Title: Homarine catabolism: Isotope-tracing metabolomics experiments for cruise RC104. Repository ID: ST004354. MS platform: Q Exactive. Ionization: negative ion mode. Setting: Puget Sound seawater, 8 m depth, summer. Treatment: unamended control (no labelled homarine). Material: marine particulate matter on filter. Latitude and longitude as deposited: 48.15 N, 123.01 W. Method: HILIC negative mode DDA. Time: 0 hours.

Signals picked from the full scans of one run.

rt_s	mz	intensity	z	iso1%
748	75.993	2.7e5	-	-
748	61.000	1.1e5	-	-
748	61.017	1.0e5	-	-
748	145.051	8.9e4	1	15
757	75.993	3.0e5	-	-
757	98.966	1.8e5	-	-
759	145.051	9.6e4	-	-
762	61.001	1.1e5	-	-
768	117.018	1.5e5	-	-
768	214.081	1.4e5	-	-
768	132.029	9.1e4	-	-
769	83.024	2.6e5	-	-
771	92.024	1.0e5	-	-
771	145.051	9.8e4	-	-
778	61.017	1.2e5	-	-
782	214.081	1.2e5	-	-
789	61.001	1.2e5	-	-
793	61.001	1.1e5	-	-
799	134.981	1.9e5	-	-
800	61.987	1.4e6	-	-
801	214.081	1.4e5	-	-
801	165.018	1.4e5	1	10
803	106.040	1.4e6	1	5
803	107.035	3.1e5	1	4
803	132.056	2.4e5	-	-
803	61.001	1.4e5	-	-
803	145.051	1.4e5	-	-
803	130.040	9.9e4	-	-
803	120.055	9.8e4	-	-
803	136.050	9.4e4	-	-
803	148.051	9.3e4	-	-
808	214.081	1.4e5	-	-
810	61.001	1.0e5	-	-
813	206.952	1.3e5	-	-
813	214.081	1.3e5	-	-
814	61.017	1.6e5	-	-
815	75.993	2.6e5	-	-
818	61.018	9.1e4	-	-
822	133.013	2.3e5	1	5
822	61.017	1.1e5	-	-
823	61.987	1.3e6	-	-
836	90.970	1.8e6	-	-
836	61.987	1.3e6	-	-
836	190.974	1.8e5	-	-
838	214.081	1.4e5	-	-
842	61.001	1.3e5	-	-
843	214.081	1.3e5	-	-
843	100.984	9.2e4	-	-
845	83.024	2.5e5	-	-
845	91.029	1.6e5	-	-
845	145.051	9.5e4	-	-
846	140.964	1.5e5	-	-
846	61.001	1.3e5	-	-
849	214.081	1.2e5	-	-
851	148.961	3.3e5	-	-
854	107.035	3.6e5	-	-
856	61.987	1.2e6	-	-
858	61.001	1.2e5	-	-
860	145.051	1.0e5	-	-
867	61.016	2.9e5	-	-
868	79.956	2.8e5	-	-
869	138.936	4.4e5	-	-
869	213.074	2.4e5	-	-
869	205.159	1.3e5	-	-
870	136.939	3.5e6	-	-
870	132.056	2.4e5	-	-
870	98.965	1.4e5	-	-
871	97.958	2.8e6	-	-
871	61.987	2.6e6	-	-
871	61.000	7.0e5	-	-
871	96.971	2.3e5	-	-
871	68.013	1.4e5	-	-
871	157.015	1.4e5	-	-
871	76.969	1.4e5	-	-
871	88.039	1.2e5	-	-
871	93.033	1.1e5	-	-
872	62.996	5.3e6	-	-
872	79.956	7.2e5	-	-
872	97.047	1.7e5	-	-
873	106.040	2.3e6	-	-
873	216.896	2.0e6	1	12
873	96.975	7.4e5	-	-
873	107.035	6.2e5	-	-
873	118.941	5.9e5	-	-
873	83.024	5.7e5	-	-
873	109.039	4.5e5	-	-
873	96.973	2.4e5	-	-
873	123.055	1.4e5	-	-
873	121.051	1.2e5	-	-
873	122.035	1.2e5	-	-
873	82.029	1.2e5	-	-
873	148.051	1.1e5	-	-
873	134.035	9.9e4	-	-
875	75.007	2.0e5	-	-
875	61.998	1.5e5	-	-
875	123.685	1.1e5	-	-
875	141.000	9.7e4	-	-
875	434.813	9.1e4	-	-
876	96.712	9.6e5	-	-
876	232.874	5.7e5	-	-
876	61.115	4.9e5	-	-
876	97.047	3.3e5	-	-
876	96.946	2.5e5	-	-
876	61.036	2.3e5	-	-
876	96.870	1.8e5	-	-
876	428.809	1.7e5	-	-
876	316.868	1.4e5	-	-
876	97.965	1.2e5	-	-
876	61.995	6.8e6	-	-
876	79.956	1.1e6	-	-
876	96.976	1.0e6	-	-
876	97.009	8.6e5	-	-
876	61.001	6.8e5	-	-
876	61.017	5.7e5	-	-
876	96.974	4.2e5	-	-
876	100.959	2.8e5	-	-
876	96.970	2.6e5	-	-
876	198.927	1.8e5	-	-
876	174.937	1.6e5	-	-
876	283.264	1.6e5	-	-
876	92.024	1.4e5	-	-
876	195.632	1.2e5	-	-
877	97.958	4.9e6	-	-
877	195.926	1.2e6	-	-
877	216.909	1.1e6	-	-
877	176.997	3.4e5	-	-
877	214.081	2.5e5	-	-
877	198.918	2.1e5	-	-
877	81.952	1.3e5	-	-
878	96.959	6.0e8	1	0
878	194.927	8.1e7	1	0
878	314.864	3.9e6	-	-
878	61.996	6.3e5	-	-
878	332.838	2.1e5	-	-
879	330.842	1.1e6	-	-
879	96.713	1.0e6	-	-
879	292.895	8.0e5	-	-
879	412.831	6.8e5	-	-
879	137.940	4.3e5	-	-
879	435.920	3.0e5	-	-
879	414.828	1.2e5	-	-
880	96.953	2.0e6	-	-
880	96.977	1.1e6	-	-
880	97.206	1.1e6	-	-
880	176.916	9.6e5	-	-
880	316.861	7.4e5	-	-
880	115.075	1.4e5	-	-
880	194.226	1.1e5	-	-
880	88.039	1.0e5	-	-
881	96.942	6.9e5	-	-
881	315.865	6.3e5	-	-
881	226.054	1.2e5	-	-
882	152.917	9.9e5	-	-
882	96.948	3.0e5	-	-
882	84.008	2.6e5	-	-
882	214.079	2.0e5	-	-
882	218.905	1.2e5	-	-
882	100.954	1.2e5	-	-
883	123.662	9.1e4	-	-
884	96.941	7.3e5	-	-
884	96.978	6.2e5	-	-
884	96.945	2.5e5	-	-
884	61.036	9.2e4	-	-
885	218.894	2.6e5	-	-
885	138.935	1.8e5	-	-
887	103.998	4.5e5	-	-
888	79.956	6.0e5	-	-
888	96.909	4.4e5	-	-
890	65.013	1.9e5	-	-
890	68.013	1.6e5	-	-
892	134.035	1.2e5	-	-
892	131.035	8.7e4	-	-
893	218.894	1.2e5	-	-
895	98.963	9.5e5	-	-
895	61.017	3.2e5	-	-
896	98.965	2.5e5	-	-
896	150.066	9.3e4	-	-
897	96.713	1.5e5	-	-
903	194.930	1.0e5	-	-
910	81.044	1.9e5	-	-
910	212.094	1.0e5	-	-
912	61.987	8.9e5	-	-
912	107.035	4.0e5	1	4
912	105.045	1.2e5	1	6
912	122.035	9.6e4	-	-
925	145.051	8.4e4	-	-
926	214.081	1.2e5	-	-
931	61.001	9.3e4	-	-
940	61.017	1.1e5	-	-
942	145.051	1.4e5	-	-
942	122.035	9.6e4	-	-
942	130.040	8.8e4	-	-
943	61.987	9.6e5	-	-
950	61.987	9.4e5	-	-
952	214.081	1.2e5	-	-
958	61.987	9.9e5	-	-
969	214.081	1.3e5	-	-
969	61.001	1.1e5	-	-
974	61.987	1.1e6	-	-
974	75.993	2.4e5	-	-
983	61.000	1.2e5	-	-
983	214.081	1.2e5	-	-
990	145.051	1.5e5	-	-
992	98.965	9.0e4	-	-
993	61.987	9.6e5	-	-
993	61.017	8.8e4	-	-
999	61.017	1.2e5	-	-
999	61.987	9.4e5	-	-
999	116.927	1.9e5	-	-
999	214.081	1.3e5	-	-
1016	61.987	9.3e5	-	-
1026	61.115	8.6e4	-	-
1027	131.035	9.0e4	-	-
1030	61.115	8.5e4	-	-
1035	61.987	9.7e5	-	-
1039	61.987	8.8e5	-	-
1040	61.001	1.3e5	-	-
1042	61.115	8.9e4	-	-
1043	214.081	1.2e5	1	13
1044	62.996	1.5e6	-	-
1044	61.017	9.8e4	-	-
1047	214.081	1.3e5	-	-
1048	91.029	3.4e5	-	-
1049	131.035	1.0e5	-	-
1052	61.987	9.4e5	-	-
1055	61.001	1.1e5	-	-
1063	61.000	1.3e5	-	-
1063	214.081	1.3e5	-	-
1066	83.024	6.0e5	-	-
1068	94.992	1.6e5	-	-
1071	122.035	1.4e5	-	-
1074	61.001	1.1e5	-	-
1077	214.080	1.1e5	-	-
1083	61.017	8.5e4	-	-
1087	61.017	9.5e4	-	-
1092	131.035	1.1e5	-	-
1095	61.987	9.0e5	-	-
1097	214.081	1.3e5	-	-
1100	61.001	1.2e5	-	-
1105	61.987	9.0e5	-	-
1108	214.080	1.1e5	-	-
1110	131.035	1.2e5	-	-
1111	61.000	1.3e5	-	-
1111	110.035	9.5e4	-	-
1120	61.001	1.2e5	-	-
1120	214.081	1.2e5	-	-
1128	92.024	1.9e5	1	6
1129	214.080	1.3e5	-	-
1133	94.992	2.2e5	-	-
1135	61.000	1.2e5	-	-
1136	214.081	1.3e5	-	-
1140	61.987	8.9e5	-	-
1140	212.055	8.6e4	-	-
1145	61.001	1.3e5	-	-
1151	61.000	1.2e5	-	-
1151	214.081	1.2e5	-	-
1151	66.008	9.4e4	-	-
1155	214.081	1.3e5	-	-
1157	132.056	3.4e5	-	-
1157	61.017	9.0e4	-	-
1163	94.992	2.6e5	-	-
1163	61.115	8.6e4	-	-
1164	61.001	1.1e5	-	-
1176	61.017	9.9e4	-	-
1181	61.017	1.0e5	-	-
1188	61.001	1.4e5	-	-
1190	61.987	7.8e5	-	-
1190	61.017	1.4e5	-	-
1191	66.008	1.0e5	-	-
1193	61.115	9.1e4	-	-
1195	62.996	1.6e6	-	-
1197	61.987	8.4e5	-	-
1198	61.000	1.1e5	-	-
1200	132.056	4.2e5	-	-
1200	131.035	1.5e5	-	-
1203	214.081	1.2e5	-	-
1206	61.001	1.3e5	-	-
1206	61.017	1.3e5	-	-
1220	214.081	1.3e5	-	-
1220	61.115	8.4e4	-	-
1223	61.000	1.2e5	-	-
1226	61.017	8.7e4	-	-
1228	61.017	1.1e5	-	-
1230	61.987	7.5e5	-	-
1230	145.051	3.1e5	-	-
1230	66.008	1.7e5	-	-
1230	131.035	1.7e5	-	-
1230	147.066	1.2e5	-	-
1230	90.008	1.1e5	-	-
1234	61.001	1.4e5	-	-
1238	61.987	7.2e5	-	-
1243	131.035	1.1e5	-	-
1244	61.001	1.3e5	-	-
1245	214.080	1.1e5	-	-
1247	61.115	9.2e4	-	-
1248	61.001	1.3e5	-	-
1253	76.990	3.2e5	-	-
1255	61.017	1.0e5	-	-
1256	145.051	2.2e5	-	-
1256	61.001	1.3e5	-	-
1256	61.017	9.6e4	-	-
1259	61.987	7.3e5	-	-
1259	214.081	1.2e5	-	-
1264	61.115	8.6e4	-	-
1267	61.987	7.7e5	-	-
1267	214.081	1.2e5	-	-
1268	61.000	1.4e5	-	-
1272	214.080	1.1e5	-	-
1273	61.017	9.1e4	-	-
1274	61.115	8.7e4	-	-
1278	96.959	8.0e5	-	-
1278	255.233	2.9e5	1	12
1278	118.941	1.1e5	-	-
1278	180.957	1.1e5	-	-
1280	145.051	2.2e5	-	-
1281	162.959	1.2e5	-	-
1284	61.001	1.4e5	-	-
1284	172.976	9.6e4	-	-
1286	61.987	7.6e5	-	-
1286	131.035	1.5e5	-	-
1289	75.993	2.5e5	-	-
1289	61.000	1.1e5	-	-
1290	61.017	8.7e4	-	-
1300	61.017	9.7e4	-	-
1302	61.115	1.0e5	-	-
1304	214.081	1.2e5	-	-
1306	61.001	1.4e5	-	-
1309	61.987	7.0e5	-	-
1311	132.056	4.8e5	-	-
1311	66.008	2.0e5	-	-
1311	61.000	1.3e5	-	-
1316	61.017	1.0e5	-	-
1323	61.001	1.5e5	-	-
1329	61.017	1.1e5	-	-
1329	61.115	8.6e4	-	-
1330	131.035	1.8e5	-	-
1336	131.035	1.6e5	-	-
1341	214.080	1.1e5	-	-
1348	61.017	1.1e5	-	-
1349	61.001	1.2e5	-	-
1350	61.017	1.5e5	-	-
1354	61.000	1.5e5	-	-
1356	61.987	7.0e5	-	-
1357	131.035	1.8e5	-	-
1357	214.081	1.3e5	-	-
1366	61.001	1.5e5	-	-
1366	61.115	9.7e4	-	-
1370	81.044	3.2e5	-	-
1372	61.017	9.0e4	-	-
1374	61.987	6.6e5	-	-
1374	61.017	1.1e5	-	-
1374	61.115	9.3e4	-	-
1376	132.056	5.1e5	-	-
1376	131.035	2.0e5	-	-
1381	61.000	1.5e5	-	-
1386	81.044	3.0e5	-	-
1387	75.993	3.4e5	-	-
1391	132.983	8.5e5	-	-
1391	190.974	1.8e5	-	-
1391	206.952	1.5e5	-	-
1392	76.990	4.4e5	-	-
1392	134.981	2.4e5	1	14
1394	133.984	1.9e5	-	-
1394	61.115	1.2e5	-	-
1395	74.992	2.8e6	-	-
1396	107.024	5.1e5	-	-
1396	148.961	4.4e5	1	13
1396	61.000	1.6e5	-	-
1398	90.970	2.7e6	-	-
1398	141.029	9.8e4	-	-
1400	75.993	3.7e5	-	-
1401	61.017	1.4e5	-	-
1401	61.115	1.3e5	-	-
1405	131.035	3.0e5	-	-
1408	94.992	5.4e5	-	-
1408	61.000	1.7e5	-	-
1409	61.017	1.1e5	-	-
1413	61.987	5.5e5	-	-
1416	107.024	9.5e5	-	-
1419	61.017	1.5e5	-	-
1420	97.039	6.6e5	-	-
1422	131.035	3.4e5	-	-
1424	61.017	1.3e5	-	-
1426	61.115	1.7e5	-	-
1429	65.997	9.2e5	-	-
1429	61.000	2.1e5	-	-
1429	143.045	1.3e5	-	-
1431	74.023	6.8e5	-	-
1431	145.051	5.9e5	-	-
1431	131.035	3.3e5	1	10
1435	74.023	8.0e5	-	-
1435	61.115	1.6e5	-	-
1436	61.017	2.7e5	-	-
1441	74.023	8.7e5	-	-
1442	116.024	2.5e5	-	-
1443	131.035	3.0e5	-	-
1445	100.998	3.0e5	-	-
1446	153.029	2.2e5	-	-
1446	92.013	8.7e4	-	-
1448	61.001	2.4e5	-	-
